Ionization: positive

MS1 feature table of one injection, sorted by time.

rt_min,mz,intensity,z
0.97,325.916,2.6e3,-
0.97,215.092,7.0e3,-
0.97,233.115,4.3e3,-
0.97,250.080,2.6e3,-
0.98,279.092,6.3e3,-
0.98,298.042,5.0e3,-
0.98,357.081,2.8e3,-
1.00,229.087,5.4e3,-
1.00,327.053,4.8e3,-
1.00,318.018,4.1e3,-
1.00,251.055,2.5e3,-
1.01,275.090,1.1e4,-
1.01,347.149,1.0e4,1
1.01,301.142,9.9e3,1
1.01,300.005,8.2e3,-
1.01,234.065,7.8e3,1
1.01,432.239,7.3e3,-
1.01,319.152,7.2e3,-
1.01,233.043,6.6e3,-
1.01,470.186,6.2e3,1
1.01,200.077,5.5e3,-
1.01,399.110,4.3e3,-
1.01,217.059,3.7e3,-
1.01,364.139,3.3e3,-
1.01,259.114,3.1e3,-
1.01,265.113,3.0e3,-
1.01,247.096,2.7e3,-
1.01,360.182,4.7e3,-
1.01,232.026,3.4e3,-
1.01,343.066,3.3e3,-
1.01,238.036,2.8e3,-
1.02,198.941,1.5e4,-
1.02,88.022,1.1e4,-
1.02,77.039,1.1e4,-
1.02,318.879,1.0e4,-
1.02,231.909,9.0e3,-
1.02,280.096,6.8e3,-
1.02,297.924,6.5e3,-
1.02,428.005,3.6e3,-
1.02,216.951,2.8e3,-
1.02,132.903,2.7e3,-
1.02,361.868,2.5e3,-
1.03,359.042,6.2e3,-
1.03,385.130,4.3e3,-
1.06,307.085,7.8e3,2
1.06,298.040,4.9e3,-
1.06,326.056,4.0e3,-
1.06,254.997,3.8e3,-
1.07,258.133,3.5e3,-
1.08,184.001,3.2e3,-
1.09,241.995,2.4e3,-
1.10,218.977,2.5e3,-
1.11,189.007,4.4e3,-
1.13,185.559,4.0e3,-
1.14,272.936,4.2e3,-
1.14,263.928,3.2e3,-
1.16,311.124,2.9e3,1
1.17,298.044,4.8e3,-
1.18,272.933,4.3e3,-
1.18,276.147,2.7e3,-
1.18,175.049,2.9e3,-
1.19,257.979,1.3e4,-
1.19,298.040,5.1e3,-
1.19,258.133,3.0e3,-
1.20,239.962,3.9e3,1
1.22,216.086,2.9e3,-
1.22,184.002,3.8e3,-
1.22,325.921,3.3e3,-
1.23,282.907,2.9e3,1
1.24,274.965,5.2e3,-
1.24,279.910,2.6e3,-
1.25,290.086,6.0e3,-
1.25,182.985,3.0e3,-
1.25,220.169,2.7e3,-
1.26,153.066,2.6e3,-
1.26,136.062,1.0e4,-
1.26,236.986,3.4e3,-
1.27,257.975,1.2e4,-
1.27,158.961,5.3e3,-
1.27,279.910,2.9e3,-
1.28,255.000,4.3e3,-
1.28,231.907,4.2e3,-
1.28,282.903,2.9e3,-
1.29,348.069,4.6e3,1
1.29,230.889,3.0e3,-
1.29,218.974,2.6e3,-
1.30,308.955,3.5e3,-
1.30,218.142,1.7e4,-
1.31,239.966,4.4e3,1
1.31,325.915,3.0e3,-
1.31,218.145,1.6e4,-
1.31,218.977,2.6e3,-
1.33,236.986,2.9e3,-
1.33,258.130,2.6e3,-
1.33,111.009,2.6e3,-
1.34,216.086,2.7e3,-
1.35,236.992,3.2e3,-
1.35,282.907,3.1e3,-
1.35,200.996,2.7e3,-
1.37,218.151,9.8e3,-
1.37,271.916,2.9e3,-
1.38,173.000,4.0e3,-
1.38,239.101,3.5e3,-
1.38,272.933,4.7e3,-
1.38,291.964,4.2e3,-
1.38,241.995,2.7e3,-
1.39,289.926,6.7e3,-
1.39,279.910,2.8e3,-
1.41,268.127,3.2e3,-
1.44,274.965,4.5e3,-
1.45,231.910,4.0e3,-
1.45,254.997,3.5e3,-
1.45,139.986,3.6e3,-
1.46,322.054,5.0e3,-
1.47,306.081,1.5e4,-
1.47,236.070,1.5e4,-
1.47,284.099,5.9e3,-
1.48,353.041,1.5e4,-
1.48,412.076,5.3e3,-
1.48,193.003,3.7e3,-
1.48,119.036,3.4e3,-
1.48,483.001,3.2e3,1
1.48,237.989,2.8e3,-
1.48,574.160,2.6e3,1
1.48,159.027,9.9e3,-
1.48,371.050,5.2e3,-
1.48,429.067,4.4e3,1
1.48,239.966,4.2e3,-
1.49,220.999,1.1e4,-
1.49,560.149,7.8e3,1
1.49,269.086,3.2e3,-
1.49,231.907,3.9e3,-
1.50,282.903,2.6e3,-
1.51,216.086,3.0e3,-
1.52,77.039,1.3e4,-
1.52,198.940,1.3e4,-
1.52,318.877,1.1e4,-
1.52,188.919,1.1e4,-
1.52,280.097,6.8e3,-
1.52,100.111,6.8e3,-
1.52,368.846,6.1e3,-
1.52,491.823,4.6e3,-
1.52,458.856,3.5e3,-
1.52,428.002,3.1e3,-
1.52,464.808,3.0e3,-
1.52,216.950,2.8e3,-
1.52,262.859,2.8e3,-
1.53,110.008,1.6e4,-
1.53,275.987,3.4e3,-
1.53,258.979,3.1e3,-
1.54,130.016,4.1e3,-
1.56,307.908,2.5e3,-
1.56,231.907,4.3e3,-
1.56,254.997,4.2e3,-
1.58,220.169,2.5e3,-
1.59,239.969,3.9e3,-
1.60,325.920,3.2e3,-
1.61,231.910,4.4e3,-
1.62,218.974,2.7e3,-
1.63,216.083,2.8e3,-
1.64,279.910,3.0e3,-
1.65,254.997,4.7e3,-
1.66,173.078,9.4e3,-
1.68,158.961,5.1e3,-
1.68,195.961,4.5e3,-
1.68,272.936,4.3e3,-
1.68,338.948,3.9e3,-
1.68,147.989,3.3e3,-
1.68,255.000,5.1e3,-
1.69,290.944,1.4e4,-
1.69,108.536,5.6e3,-
1.69,308.956,3.7e3,-
1.70,236.989,2.8e3,-
1.70,263.928,3.4e3,-
1.70,306.060,3.3e3,-
1.71,162.007,6.4e3,-
1.71,290.086,4.9e3,-
1.71,254.997,5.0e3,-
1.71,220.166,2.7e3,-
1.72,274.965,5.1e3,-
1.72,231.907,4.0e3,-
1.72,271.916,2.5e3,-
1.72,220.023,1.4e4,-
1.72,231.910,3.7e3,-
1.72,357.076,3.5e3,-
1.74,257.979,1.4e4,-
1.74,275.987,3.3e3,-
1.74,282.907,2.9e3,-
1.74,190.004,2.6e3,-
1.75,118.122,9.8e3,-
1.75,187.056,1.4e4,1
1.75,204.045,4.3e3,-
1.75,241.995,2.7e3,-
1.76,231.907,4.3e3,-
1.76,185.559,3.9e3,-
1.76,79.018,1.2e4,-
1.77,291.050,1.4e4,-
1.78,159.027,7.4e3,-
1.78,293.073,4.6e3,-
1.78,262.163,3.2e3,-
1.78,263.928,2.9e3,-
1.78,250.080,4.5e3,-
1.79,350.662,4.6e3,-
1.79,920.273,4.4e3,2
1.80,290.944,1.2e4,-
1.80,328.148,2.6e3,-
1.80,255.000,4.0e3,-
1.80,282.903,2.9e3,-
1.81,257.975,1.3e4,-
1.82,412.255,4.7e3,1
1.82,239.969,4.5e3,-
1.82,285.667,4.3e3,-
1.82,570.324,2.5e3,1
1.83,297.105,3.7e3,-
1.83,246.206,4.1e3,-
1.83,209.090,3.5e3,-
1.83,139.988,3.5e3,-
1.83,436.250,3.0e3,1
1.83,271.916,2.9e3,-
1.84,192.065,6.6e3,-
1.84,146.058,4.2e3,-
1.85,257.979,1.2e4,-
1.85,239.966,4.8e3,-
1.85,272.933,4.7e3,-
1.85,603.266,2.8e3,1
1.85,299.153,7.3e3,-
1.85,282.903,2.8e3,-
1.85,258.979,2.8e3,-
1.85,321.108,2.6e3,-
1.86,351.163,5.7e3,2
1.86,258.130,3.7e3,-
1.87,268.103,3.7e3,-
1.87,334.517,3.1e3,-
1.87,280.674,3.1e3,-
1.87,278.071,3.1e3,-
1.87,346.033,1.1e4,2
1.87,136.062,1.0e4,-
1.87,355.038,9.8e3,2
1.87,167.012,9.7e3,-
1.87,327.059,8.8e3,2
1.87,542.067,8.6e3,1
1.87,630.085,8.5e3,1
1.87,112.050,8.2e3,-
1.87,653.111,7.2e3,1
1.87,668.030,4.5e3,-
1.87,338.048,3.5e3,-
1.87,388.009,3.4e3,2
1.87,397.011,3.1e3,2
1.87,236.992,3.1e3,-
1.87,375.554,2.5e3,-
1.88,556.005,2.8e3,-
1.88,152.056,1.3e4,-
1.88,669.106,7.6e3,1
1.88,354.029,7.0e3,-
1.88,247.167,3.9e3,-
1.88,153.040,3.6e3,-
1.88,124.087,3.2e3,-
1.88,294.539,2.5e3,-
1.88,480.076,2.5e3,-
1.89,498.554,4.6e3,2
1.89,391.673,3.7e3,-
1.89,252.110,3.0e3,-
1.89,479.580,8.3e3,-
1.89,738.375,6.6e3,-
1.89,254.161,3.9e3,-
1.89,358.699,3.5e3,-
1.89,493.291,2.9e3,2
1.90,716.391,6.8e3,-
1.90,310.177,4.3e3,-
1.90,486.285,4.3e3,2
1.91,333.991,1.4e4,1
1.91,102.046,1.3e4,-
1.91,91.054,1.2e4,1
1.91,204.036,1.0e4,-
1.91,119.072,1.0e4,-
1.91,131.049,1.0e4,-
1.91,302.001,8.8e3,-
1.91,188.068,8.4e3,-
1.91,93.069,7.1e3,-
1.91,453.064,6.7e3,1
1.91,245.061,5.6e3,-
1.91,77.038,5.6e3,-
1.91,391.095,5.1e3,-
1.91,351.999,4.6e3,-
1.91,654.097,3.6e3,-
1.91,534.192,3.0e3,-
1.91,117.056,3.0e3,-
1.91,393.027,2.9e3,-
1.91,174.018,2.6e3,-
1.91,388.086,2.5e3,2
1.91,267.029,1.5e4,-
1.91,234.059,6.9e3,1
1.91,272.021,5.2e3,-
1.91,210.050,3.7e3,-
1.91,233.552,3.5e3,-
1.91,247.128,3.1e3,-
1.91,377.051,2.9e3,1
1.91,336.024,2.6e3,-
1.92,550.118,5.1e3,1
1.92,992.296,2.7e3,2
1.92,439.596,5.9e3,-
1.92,458.570,3.7e3,-
1.93,306.050,8.1e3,2
1.93,573.142,6.9e3,1
1.93,589.138,5.4e3,1
1.93,462.101,5.0e3,-
1.93,314.047,2.9e3,-
1.93,479.291,5.4e3,2
1.93,479.789,2.8e3,-
1.93,315.054,2.6e3,-
1.94,617.204,9.5e3,1
1.94,298.114,7.5e3,-
1.94,244.165,6.6e3,-
1.94,357.246,5.5e3,1
1.94,490.280,4.6e3,-
1.94,440.089,4.5e3,2
1.94,459.063,3.0e3,-
1.94,483.273,9.0e3,2
1.94,472.284,7.9e3,2
1.94,179.128,2.5e3,-
1.95,401.213,3.8e3,-
1.95,494.265,2.6e3,2
1.96,364.704,4.0e3,-
1.96,392.714,3.1e3,-
1.96,386.688,3.0e3,2
1.96,262.083,1.2e4,-
1.96,480.253,3.6e3,-
1.97,342.165,1.3e4,1
1.97,204.043,3.3e3,-
1.97,263.593,7.3e3,-
1.97,574.128,5.7e3,1
1.97,310.130,3.2e3,-
1.97,306.541,2.7e3,-
1.98,305.086,8.9e3,-
1.98,515.319,3.0e3,-
1.98,409.894,2.7e3,3
1.98,465.703,5.3e3,2
1.98,328.693,3.6e3,2
1.98,427.197,3.5e3,2
1.98,285.134,2.6e3,-
1.99,408.222,1.1e4,2
1.99,509.221,8.9e3,2
1.99,487.241,6.1e3,2
1.99,282.119,6.0e3,-
1.99,534.214,4.2e3,2
1.99,520.212,3.7e3,2
1.99,523.227,3.4e3,-
1.99,443.723,3.3e3,-
1.99,498.230,2.9e3,2
1.99,506.211,2.5e3,2
1.99,487.235,5.1e3,2
1.99,327.051,3.4e3,-
1.99,195.961,3.3e3,-
2.00,370.205,2.8e3,3
2.00,368.143,2.6e3,-
2.00,236.073,6.1e3,-
2.00,294.142,2.7e3,-
2.01,377.524,3.7e3,3
2.01,275.987,2.8e3,-
2.01,600.348,2.8e3,-
2.01,241.995,2.8e3,-
2.01,565.780,2.6e3,2
2.01,546.805,8.4e3,2
2.02,188.920,1.0e4,-
2.02,318.878,9.7e3,-
2.02,88.024,9.6e3,-
2.02,299.046,7.6e3,-
2.02,280.096,7.2e3,-
2.02,368.846,6.4e3,-
2.02,297.924,5.7e3,-
2.02,77.038,5.0e3,-
2.02,100.112,4.8e3,-
2.02,458.859,4.7e3,-
2.02,216.951,2.9e3,-
2.02,185.022,1.5e4,-
2.02,279.092,6.5e3,-
2.02,204.045,3.0e3,-
2.02,374.879,2.6e3,-
2.03,231.910,4.0e3,-
2.03,370.733,2.9e3,2
2.04,427.223,8.0e3,2
2.04,236.986,3.0e3,-
2.04,326.144,2.7e3,-
2.04,329.674,2.5e3,-
2.04,257.979,1.2e4,-
2.04,394.220,4.2e3,-
2.05,467.258,4.0e3,-
2.05,325.919,2.5e3,-
2.06,472.240,9.0e3,1
2.06,247.128,4.9e3,-
2.06,438.738,3.1e3,2
2.06,566.767,2.7e3,2
2.06,258.133,3.2e3,-
2.06,282.903,3.0e3,-
2.07,276.181,4.1e3,-
2.07,358.697,2.5e3,-
2.07,295.128,6.8e3,1
2.08,241.999,2.6e3,-
2.08,255.003,2.5e3,-
2.08,360.200,8.0e3,3
